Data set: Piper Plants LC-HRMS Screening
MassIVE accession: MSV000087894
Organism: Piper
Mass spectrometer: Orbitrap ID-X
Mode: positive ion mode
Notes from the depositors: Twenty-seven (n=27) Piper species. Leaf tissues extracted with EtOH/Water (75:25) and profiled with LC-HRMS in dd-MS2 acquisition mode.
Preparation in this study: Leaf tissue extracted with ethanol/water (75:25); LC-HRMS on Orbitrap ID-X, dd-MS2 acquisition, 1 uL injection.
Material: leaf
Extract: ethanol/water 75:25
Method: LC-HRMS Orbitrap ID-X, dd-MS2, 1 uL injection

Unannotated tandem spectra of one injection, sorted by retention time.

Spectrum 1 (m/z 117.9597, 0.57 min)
mass	I(rel)
94.9433	3
76.9327	8
72.9369	2
59.9300	4
59.0727	61
58.0649	100
57.9346	1
55.9343	1

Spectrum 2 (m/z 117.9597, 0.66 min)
mass	I(rel)
100.0241	5
94.9434	3
82.0135	5
77.0081	4
76.9328	7
59.9301	4
59.0728	60
58.9976	9
58.9532	1
58.0649	100

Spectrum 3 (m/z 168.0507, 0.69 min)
mass	I(rel)
130.9818	1
120.9805	2
116.9659	1
103.9733	4
102.9700	16
85.9629	21
84.9594	100
56.9646	32

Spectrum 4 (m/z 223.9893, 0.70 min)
mass	I(rel)
218.9838	27
190.9887	100
172.9783	30
162.9939	99
153.0096	12
144.9833	33
134.9989	93
126.9726	8
116.9883	73
98.9777	19

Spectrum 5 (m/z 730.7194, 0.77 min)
mass	I(rel)
410.9925	4
292.8507	2
290.8525	3
274.8783	12
258.9030	5
208.8864	2
206.8891	21
190.9148	19
124.9242	3
122.9261	100

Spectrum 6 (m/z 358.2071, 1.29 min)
mass	I(rel)
151.0964	57
133.0859	17
107.0699	3
89.0595	100

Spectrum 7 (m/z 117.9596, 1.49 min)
mass	I(rel)
94.9440	2
76.9333	6
59.9305	3
59.0732	62
58.0653	100

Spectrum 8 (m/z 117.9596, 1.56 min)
mass	I(rel)
94.9432	3
76.9327	6
59.9300	3
59.0727	62
58.0649	100

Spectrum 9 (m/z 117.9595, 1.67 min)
mass	I(rel)
94.9433	2
76.9328	7
59.9301	3
59.0728	62
58.0650	100

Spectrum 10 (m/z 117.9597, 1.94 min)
mass	I(rel)
95.0490	2
94.9433	3
76.9328	6
59.9301	3
59.0728	63
58.0650	100

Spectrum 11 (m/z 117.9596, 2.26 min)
mass	I(rel)
94.9432	2
76.9327	5
59.9300	3
59.0727	62
58.0649	100

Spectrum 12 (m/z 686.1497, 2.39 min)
mass	I(rel)
371.0427	43
370.0350	100
305.0115	6
304.0035	36
292.0032	9
281.0101	10
268.0033	17
249.9936	9
234.9890	9
225.9920	6

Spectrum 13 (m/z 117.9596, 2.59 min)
mass	I(rel)
94.9434	2
76.9327	4
59.9300	2
59.0728	63
58.0649	100

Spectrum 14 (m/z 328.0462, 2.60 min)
mass	I(rel)
247.7935	4
242.0467	8
230.9948	7
214.0391	5
196.0415	100
130.0322	6
120.0426	22
98.0601	13

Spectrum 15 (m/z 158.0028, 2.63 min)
mass	I(rel)
106.9917	17
97.0073	58
93.9456	7
78.9967	100
75.9350	10
74.9373	13
72.0807	5
70.9414	10
60.9863	10
53.9389	7

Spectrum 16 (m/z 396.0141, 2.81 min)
mass	I(rel)
235.9772	5
234.1383	7
234.1129	100
191.9859	4
164.0045	3
163.0389	30
147.0440	75
88.0756	4
76.8949	3
70.0651	10

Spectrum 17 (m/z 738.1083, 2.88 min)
mass	I(rel)
285.9969	28
277.9918	5
275.9769	9
272.9865	5
260.9890	5
259.9808	16
219.9837	4
203.9715	5
173.9626	5
147.0461	100

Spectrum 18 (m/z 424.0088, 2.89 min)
mass	I(rel)
260.0350	12
248.7889	5
243.0986	5
234.9892	6
177.0549	100
163.0388	11
147.0442	39

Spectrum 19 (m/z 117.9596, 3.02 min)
mass	I(rel)
94.9439	2
76.9333	4
59.9305	2
59.0732	63
58.0653	100

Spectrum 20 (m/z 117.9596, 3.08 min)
mass	I(rel)
94.9432	1
76.9328	3
59.9300	2
59.0727	62
58.0649	100

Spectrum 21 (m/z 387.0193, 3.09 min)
mass	I(rel)
268.9913	10
244.9927	25
209.0182	14
199.1814	4
152.9652	5
147.0438	100
119.0491	4

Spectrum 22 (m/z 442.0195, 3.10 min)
mass	I(rel)
285.9926	20
275.9719	10
235.9764	9
219.9799	8
218.9736	9
177.0548	58
157.9658	12
147.0439	100
119.0489	10
86.0598	8

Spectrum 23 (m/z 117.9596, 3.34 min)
mass	I(rel)
94.9440	2
76.9332	5
59.9304	2
59.0732	63
58.0653	100

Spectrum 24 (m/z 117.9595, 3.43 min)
mass	I(rel)
94.9434	2
76.9328	5
59.9301	2
59.0728	61
58.0650	100

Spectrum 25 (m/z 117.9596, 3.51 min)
mass	I(rel)
94.9433	2
76.9327	3
59.9300	2
59.0727	64
58.0649	100

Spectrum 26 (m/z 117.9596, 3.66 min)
mass	I(rel)
94.9433	1
76.9327	3
59.9300	1
59.0727	63
58.0649	100

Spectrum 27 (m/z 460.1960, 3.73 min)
mass	I(rel)
280.1340	22
249.0911	65
217.0650	100
189.0704	2
147.0432	2
99.9737	2

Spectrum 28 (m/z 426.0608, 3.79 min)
mass	I(rel)
286.8261	5
271.7709	4
264.1226	6
246.1144	7
244.1189	7
177.0548	51
174.9690	18
147.0439	100
100.0756	5

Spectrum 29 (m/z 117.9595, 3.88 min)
mass	I(rel)
94.9433	1
76.9327	3
59.9301	1
59.0727	63
58.0649	100

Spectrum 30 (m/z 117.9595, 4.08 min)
mass	I(rel)
94.9434	1
76.9328	3
59.9300	1
59.0727	63
58.0649	100

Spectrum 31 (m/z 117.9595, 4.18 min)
mass	I(rel)
94.9438	2
76.9332	3
59.9304	1
59.0732	61
58.0653	100

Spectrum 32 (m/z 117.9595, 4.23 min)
mass	I(rel)
94.9441	1
76.9332	4
59.9304	2
59.0731	62
58.0653	100

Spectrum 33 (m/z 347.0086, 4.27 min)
mass	I(rel)
218.9742	21
216.0109	23
192.9946	100
191.9864	9
190.9789	13
189.9948	9
178.9789	10
166.9791	13
147.0439	25
113.9634	7

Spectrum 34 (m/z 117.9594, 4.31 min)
mass	I(rel)
94.9439	1
76.9332	3
59.9304	1
59.0731	65
58.0653	100

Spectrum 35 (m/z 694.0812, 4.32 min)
mass	I(rel)
504.0339	32
487.0305	27
438.0025	45
426.0026	100
411.9874	86
408.9999	31
383.9920	32
382.9848	30
370.9842	40
354.9889	30

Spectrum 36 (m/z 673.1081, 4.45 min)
mass	I(rel)
522.0446	63
487.0309	41
438.0029	43
436.9954	37
427.0108	40
426.0032	100
409.0006	60
402.0034	54
385.0005	44
354.9893	75

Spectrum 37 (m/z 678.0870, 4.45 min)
mass	I(rel)
438.0031	63
426.0034	100
411.9877	66
409.0007	75
395.9929	46
388.9971	54
383.9936	54
382.9851	72
370.9856	53
354.9895	86

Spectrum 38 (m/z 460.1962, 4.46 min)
mass	I(rel)
280.1334	20
249.0909	52
217.0648	100
189.0701	3

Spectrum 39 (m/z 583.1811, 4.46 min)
mass	I(rel)
437.1250	65
419.1147	64
417.1099	52
401.1046	56
399.0990	52
317.0823	42
316.0796	50
315.0770	100
314.0746	59
313.0708	39

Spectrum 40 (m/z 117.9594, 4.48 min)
mass	I(rel)
76.9328	2
59.9301	1
59.0728	63
58.0650	100

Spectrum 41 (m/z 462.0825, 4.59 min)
mass	I(rel)
254.0791	31
230.9939	63
169.0260	21
147.0440	100

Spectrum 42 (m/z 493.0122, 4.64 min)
mass	I(rel)
361.0053	2
288.0306	2
287.0243	6
275.9545	12
247.9593	3
232.0973	42
218.9747	3
147.0439	100
119.0487	4
86.0599	3

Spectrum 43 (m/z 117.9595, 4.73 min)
mass	I(rel)
76.9327	2
59.9300	1
59.0727	62
58.0649	100

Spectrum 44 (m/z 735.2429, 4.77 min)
mass	I(rel)
369.1216	2
351.1130	3
309.2955	2
246.1154	2
207.0687	83
207.0451	4
175.0419	11
147.0464	100
119.0504	4
100.0770	10

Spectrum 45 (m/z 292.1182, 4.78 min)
mass	I(rel)
181.8245	3
148.0475	100
147.0441	72
131.0491	15
120.0525	13
119.0491	11
114.1046	2
103.0541	5

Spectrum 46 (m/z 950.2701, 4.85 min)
mass	I(rel)
433.1122	12
415.1025	19
397.0919	13
337.0697	9
313.0704	55
310.1071	100
295.0967	10
293.0807	32
135.0675	6
133.0643	8

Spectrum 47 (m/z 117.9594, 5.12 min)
mass	I(rel)
95.0490	3
94.9434	1
90.0461	2
89.0384	2
76.9328	3
59.9301	1
59.0728	61
58.0649	100

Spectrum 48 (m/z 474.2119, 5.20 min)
mass	I(rel)
294.1490	11
263.1064	100
248.0830	18
232.0881	7

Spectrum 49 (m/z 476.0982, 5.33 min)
mass	I(rel)
268.0961	78
231.0849	6
230.9949	61
169.0270	18
150.0997	10
149.0968	14
147.0447	100
137.9421	4
70.8800	3
68.0089	3

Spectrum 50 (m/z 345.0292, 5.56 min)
mass	I(rel)
274.0170	4
271.0297	6
243.0346	14
200.9713	4
156.9818	29
155.9739	4
138.9713	12
135.0804	4
134.0724	32
121.0645	100

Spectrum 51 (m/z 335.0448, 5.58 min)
mass	I(rel)
243.0339	3
210.0339	2
208.0178	2
195.9814	2
170.9614	2
156.9819	11
142.9665	2
138.9713	3
134.0724	32
121.0645	100

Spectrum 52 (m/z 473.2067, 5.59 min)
mass	I(rel)
311.1419	15
228.1039	10
186.0925	6
165.0922	8
149.0718	100
132.0451	14
121.0654	73
84.0445	4
82.0289	9
68.0497	4

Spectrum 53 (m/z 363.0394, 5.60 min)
mass	I(rel)
271.0292	9
243.0341	16
200.9718	5
182.9613	4
162.0672	4
156.9816	19
138.9714	8
134.0723	35
131.0488	4
121.0644	100

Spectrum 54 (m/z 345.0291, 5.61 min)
mass	I(rel)
274.0159	4
271.0281	4
243.0344	11
194.0935	7
156.9818	31
155.9736	4
149.0601	4
138.9713	8
134.0724	26
121.0645	100

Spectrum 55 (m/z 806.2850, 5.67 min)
mass	I(rel)
375.8867	2
351.1070	6
276.1234	20
228.7422	2
207.0650	100
177.0554	3
175.0390	30
147.0437	99
130.0859	8
119.0487	7

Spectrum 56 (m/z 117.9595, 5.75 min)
mass	I(rel)
95.0495	2
94.9440	2
76.9332	3
59.9304	2
59.0731	61
58.0653	100

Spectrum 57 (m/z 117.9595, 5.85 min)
mass	I(rel)
95.0489	2
94.9433	1
76.9327	3
59.9299	1
59.0727	63
58.0649	100

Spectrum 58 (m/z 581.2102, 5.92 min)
mass	I(rel)
303.1059	89
302.1025	100
285.0957	98
284.0918	91
272.0389	42
269.0999	42
268.0963	41
251.0020	50
242.0282	47
121.0654	70

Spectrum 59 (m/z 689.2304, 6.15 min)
mass	I(rel)
645.3032	3
356.1096	84
349.9190	3
306.0341	3
296.0893	100
274.1080	5
273.7825	3
155.0283	3
147.0440	35
114.0827	3

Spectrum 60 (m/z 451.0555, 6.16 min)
mass	I(rel)
320.0233	5
303.0211	5
302.0143	11
285.0103	4
260.0016	4
258.9949	12
257.0121	4
147.0450	100
127.0395	4
119.0496	5

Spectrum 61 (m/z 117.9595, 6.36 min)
mass	I(rel)
95.0489	3
94.9432	1
90.0461	1
89.0384	3
76.9327	3
59.9301	2
59.0728	66
58.0649	100

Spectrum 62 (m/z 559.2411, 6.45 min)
mass	I(rel)
312.1211	100
270.1106	16
252.0997	5
161.0596	21
147.0446	4
123.1320	4
84.8736	3

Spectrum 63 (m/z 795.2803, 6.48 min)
mass	I(rel)
548.1612	33
387.1012	12
385.0837	9
349.0844	9
318.0428	85
303.0558	17
302.0498	8
291.0568	9
273.0452	8
161.0597	100

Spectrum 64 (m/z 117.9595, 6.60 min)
mass	I(rel)
95.0489	1
76.9327	2
59.9300	1
59.0727	64
58.0649	100

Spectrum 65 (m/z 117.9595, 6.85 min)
mass	I(rel)
95.0489	1
76.9327	2
59.9301	1
59.0727	65
58.0649	100

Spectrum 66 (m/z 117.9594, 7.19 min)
mass	I(rel)
95.0490	2
94.9432	1
76.9327	3
59.9300	1
59.0727	63
58.0649	100

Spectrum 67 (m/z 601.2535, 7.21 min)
mass	I(rel)
357.1561	24
314.1797	2
314.1360	61
312.0989	7
310.1466	2
310.1048	100
297.0760	5
191.7942	1
139.9483	2

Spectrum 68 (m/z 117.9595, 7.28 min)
mass	I(rel)
95.0489	3
94.9432	2
76.9328	5
59.9301	2
59.0728	64
58.0650	100

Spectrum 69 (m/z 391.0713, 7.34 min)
mass	I(rel)
289.0395	6
271.0288	29
243.0339	34
200.9715	9
182.9611	7
156.9818	33
149.0231	25
138.9716	13
134.0724	43
121.0646	100

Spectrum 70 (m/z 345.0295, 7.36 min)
mass	I(rel)
274.0165	4
271.0295	6
243.0347	15
170.9617	3
156.9819	31
155.9743	3
138.9715	12
135.0802	4
134.0725	34
121.0645	100

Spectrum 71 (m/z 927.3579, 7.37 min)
mass	I(rel)
301.0398	32
291.0557	57
277.0400	25
273.0449	100
272.0369	45
271.0290	30
259.0291	21
243.0345	18
156.9816	16
134.0722	17

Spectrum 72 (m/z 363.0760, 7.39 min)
mass	I(rel)
221.0806	100
206.0571	5
193.0855	12
191.0334	2
190.0621	14
189.0543	1
178.0624	1
162.0674	2
134.0724	2
121.0646	3

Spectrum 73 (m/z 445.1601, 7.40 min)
mass	I(rel)
367.1294	100
339.0980	22
327.1335	11
294.1008	19
281.0930	12
253.0969	13
220.0607	14
210.0765	15
208.0972	13
188.0343	92

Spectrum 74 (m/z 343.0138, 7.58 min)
mass	I(rel)
332.2949	3
293.0547	3
201.1103	4
200.1051	3
161.0597	100
156.9838	3
133.0650	13
132.0524	22
131.0488	23

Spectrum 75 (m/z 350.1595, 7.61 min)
mass	I(rel)
265.8356	2
245.7955	3
178.0323	4
163.0653	68
162.0630	88
161.0596	100
135.0703	3
134.0680	9
133.0645	11
72.0649	2

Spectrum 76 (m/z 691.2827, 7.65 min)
mass	I(rel)
372.1422	78
348.6623	6
342.1313	42
312.1212	100
290.1396	31
282.1105	38
260.1286	10
161.0597	20
151.1204	5
131.0481	6

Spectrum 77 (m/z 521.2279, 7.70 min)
mass	I(rel)
232.1337	36
230.1181	19
221.0802	3
191.0702	36
161.0596	100
150.0554	5
133.0650	6
119.0279	2

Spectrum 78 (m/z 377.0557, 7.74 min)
mass	I(rel)
231.1256	16
230.1178	14
202.0860	7
202.0170	8
174.0914	5
162.0674	19
161.0596	100
134.0725	10
131.0491	26
70.0650	32

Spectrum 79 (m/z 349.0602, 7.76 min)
mass	I(rel)
231.1254	12
230.1180	18
202.0868	6
174.0917	6
162.0675	16
161.0597	100
143.0025	15
134.0723	10
131.0490	30
70.0648	34

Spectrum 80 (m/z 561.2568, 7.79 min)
mass	I(rel)
330.1341	17
316.1225	6
312.1564	6
312.1235	100
298.1082	22
284.0919	8
268.0969	20
212.0690	7
135.0293	6
107.0342	6

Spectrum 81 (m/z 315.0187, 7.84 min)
mass	I(rel)
287.0243	9
286.0163	22
274.0165	10
269.0114	100
253.9871	9
252.0073	10
251.0005	75
223.0053	9
143.9743	42
121.0648	9

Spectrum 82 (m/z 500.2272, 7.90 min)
mass	I(rel)
276.1258	7
225.1137	22
210.0902	11
193.0872	45
168.0793	10
167.0713	3
165.0923	12
162.0682	3
147.0449	100
130.0871	11

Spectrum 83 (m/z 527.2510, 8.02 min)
mass	I(rel)
334.1134	5
316.1028	68
306.1196	6
298.1814	3
298.1416	100
298.0932	39
288.1080	13
270.0977	15
252.0994	31
161.0594	9

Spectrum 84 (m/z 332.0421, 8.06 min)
mass	I(rel)
211.0266	5
198.0052	5
191.0703	100
178.9998	7
174.1710	4
163.0752	14
161.0597	21
141.9788	5
133.0646	4
90.9772	4

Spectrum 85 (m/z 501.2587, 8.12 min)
mass	I(rel)
276.1237	19
262.1073	32
256.0946	19
245.0811	28
244.0971	29
217.0861	29
213.0546	24
212.0709	43
161.0596	100
121.0645	48

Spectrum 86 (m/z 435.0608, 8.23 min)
mass	I(rel)
317.1256	21
302.1017	9
289.1310	19
274.1073	26
272.1273	5
222.0858	3
221.0807	100
205.0492	7
193.0851	6
190.0621	5

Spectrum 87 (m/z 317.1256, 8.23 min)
mass	I(rel)
274.1082	22
221.0811	100
206.0574	11
205.0497	14
193.0861	28
191.0340	6
190.0624	30
178.0626	4
177.0548	13
162.0675	6

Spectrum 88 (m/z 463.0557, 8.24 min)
mass	I(rel)
317.1253	32
302.1022	13
289.1308	23
274.1071	24
272.1279	5
222.0882	3
221.0807	100
205.0493	7
190.0619	3
161.0593	4

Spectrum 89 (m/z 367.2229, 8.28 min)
mass	I(rel)
223.0985	50
208.0737	3
190.0625	3
181.0873	36
100.0761	100
86.8954	2

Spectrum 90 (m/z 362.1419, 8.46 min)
mass	I(rel)
274.0106	5
221.0826	31
190.0620	10
175.0401	14
161.0607	79
137.0838	10
131.0499	100
103.0542	13

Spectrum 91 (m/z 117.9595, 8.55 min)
mass	I(rel)
95.0489	1
76.9327	2
59.0727	62
58.0649	100

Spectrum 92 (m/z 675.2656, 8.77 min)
mass	I(rel)
634.2595	89
633.2516	100
630.2278	27
605.2553	39
573.2305	48
557.1995	91
473.1781	81
472.1725	34
432.1752	89
431.1741	26

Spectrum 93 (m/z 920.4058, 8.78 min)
mass	I(rel)
675.2645	27
633.2548	73
632.2465	100
629.2214	7
604.2513	20
572.2253	22
556.1944	34
504.2003	11
472.1742	18
431.1718	21

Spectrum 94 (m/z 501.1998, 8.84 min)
mass	I(rel)
286.1053	45
268.0951	10
262.1075	15
256.0946	100
238.0848	15
202.0828	13
191.0698	12
172.0731	13
161.0598	19
121.0644	8

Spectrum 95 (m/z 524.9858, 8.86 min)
mass	I(rel)
316.0472	6
304.9118	8
288.0542	7
287.0611	11
286.9038	6
272.9240	53
266.1359	10
254.9130	100
161.0592	10
121.0645	10

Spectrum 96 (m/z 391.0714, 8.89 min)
mass	I(rel)
290.0481	9
285.0455	22
257.0500	22
214.9878	20
195.9690	15
170.9976	43
168.9819	11
149.0231	36
134.0723	66
121.0644	100

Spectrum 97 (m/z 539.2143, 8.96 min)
mass	I(rel)
539.2160	84
442.1629	61
362.1363	14
310.1056	100
296.1396	6
252.0997	45
221.0821	5
200.0681	90
200.0476	7
161.0597	18

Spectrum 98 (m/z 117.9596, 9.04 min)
mass	I(rel)
95.0490	2
94.9435	1
76.9327	3
59.9300	1
59.0728	64
58.0649	100

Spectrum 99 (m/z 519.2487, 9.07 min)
mass	I(rel)
290.1383	5
230.1180	37
221.0812	47
210.0756	3
207.0659	8
161.0596	100
150.0546	9
135.0439	4
121.0642	3
102.0549	4

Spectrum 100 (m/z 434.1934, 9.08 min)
mass	I(rel)
302.0488	13
209.0823	65
195.1026	13
193.0872	60
181.0873	43
167.0714	57
165.0559	24
161.0609	21
122.0689	17
121.0654	100

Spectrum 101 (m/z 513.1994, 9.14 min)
mass	I(rel)
513.1981	100
485.2036	3
336.1203	4
334.1046	3
333.1210	2
269.1021	12
268.0945	9
267.0867	4
252.0993	34
161.0594	6

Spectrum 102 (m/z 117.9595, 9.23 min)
mass	I(rel)
95.0491	4
94.9434	1
90.0464	2
89.0384	2
77.0385	1
76.9328	3
59.9300	1
59.0728	63
58.0650	100

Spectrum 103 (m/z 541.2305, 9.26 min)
mass	I(rel)
541.2330	10
444.1795	6
402.3318	4
310.1425	5
310.1061	75
280.0940	6
271.1059	36
254.1161	26
161.0600	7
152.0704	100

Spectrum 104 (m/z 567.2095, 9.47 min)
mass	I(rel)
567.2115	6
470.1555	5
442.1618	10
426.1678	6
310.1045	82
297.0842	87
280.0942	100
269.0892	19
253.0948	4
161.0586	5

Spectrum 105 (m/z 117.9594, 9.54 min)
mass	I(rel)
95.0489	2
94.9432	1
76.9327	2
59.0727	62
58.0649	100

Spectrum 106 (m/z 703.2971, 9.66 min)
mass	I(rel)
686.3000	60
660.2797	9
659.2770	76
658.2698	100
634.2689	7
631.2452	18
630.2399	11
558.2146	13
557.2083	19
498.1938	17

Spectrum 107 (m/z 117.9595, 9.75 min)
mass	I(rel)
95.0489	2
76.9328	2
59.9301	1
59.0727	60
58.0649	100

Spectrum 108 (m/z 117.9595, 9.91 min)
mass	I(rel)
95.0489	1
76.9327	2
59.9301	1
59.0728	60
58.0649	100

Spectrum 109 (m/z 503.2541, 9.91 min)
mass	I(rel)
274.1443	32
260.1286	4
244.1333	5
230.1180	100
191.0703	82
164.0707	5
161.0598	64
150.0549	10
110.0600	4
96.0444	7

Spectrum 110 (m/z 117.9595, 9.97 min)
mass	I(rel)
95.0486	2
94.9433	1
76.9327	2
59.0727	61
58.0649	100

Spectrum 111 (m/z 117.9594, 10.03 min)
mass	I(rel)
95.0489	2
94.9433	1
76.9327	2
59.9300	1
59.0727	60
58.0649	100

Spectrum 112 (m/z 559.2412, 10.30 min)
mass	I(rel)
340.3731	6
315.1401	100
314.1743	6
314.1367	83
269.0983	42
268.0948	46
178.0499	21
161.0595	62
150.0553	6
81.0333	9

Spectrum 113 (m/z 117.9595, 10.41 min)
mass	I(rel)
95.0489	3
94.9431	1
90.0462	1
89.0383	1
76.9328	3
59.0727	61
58.0649	100

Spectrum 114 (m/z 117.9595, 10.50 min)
mass	I(rel)
95.0489	4
94.9432	1
77.0383	2
76.9327	3
59.9300	1
59.0727	64
58.0649	100

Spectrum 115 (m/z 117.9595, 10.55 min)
mass	I(rel)
95.0495	5
94.9439	1
77.0387	2
76.9332	2
59.9305	1
59.0731	60
58.0653	100

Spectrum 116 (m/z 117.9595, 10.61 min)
mass	I(rel)
95.0489	2
94.9433	1
76.9327	3
59.9300	1
59.0727	64
58.0649	100

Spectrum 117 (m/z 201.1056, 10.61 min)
mass	I(rel)
131.9739	11
129.9516	9
128.9505	11
113.9635	51
90.9474	27
72.9369	36
59.9901	13
57.0697	100
56.9347	24
55.9342	84

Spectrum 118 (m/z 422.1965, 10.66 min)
mass	I(rel)
325.1426	6
260.0926	7
242.0815	45
216.1018	11
214.0866	40
197.0589	8
186.0908	8
161.0597	23
137.0594	8
121.0646	100
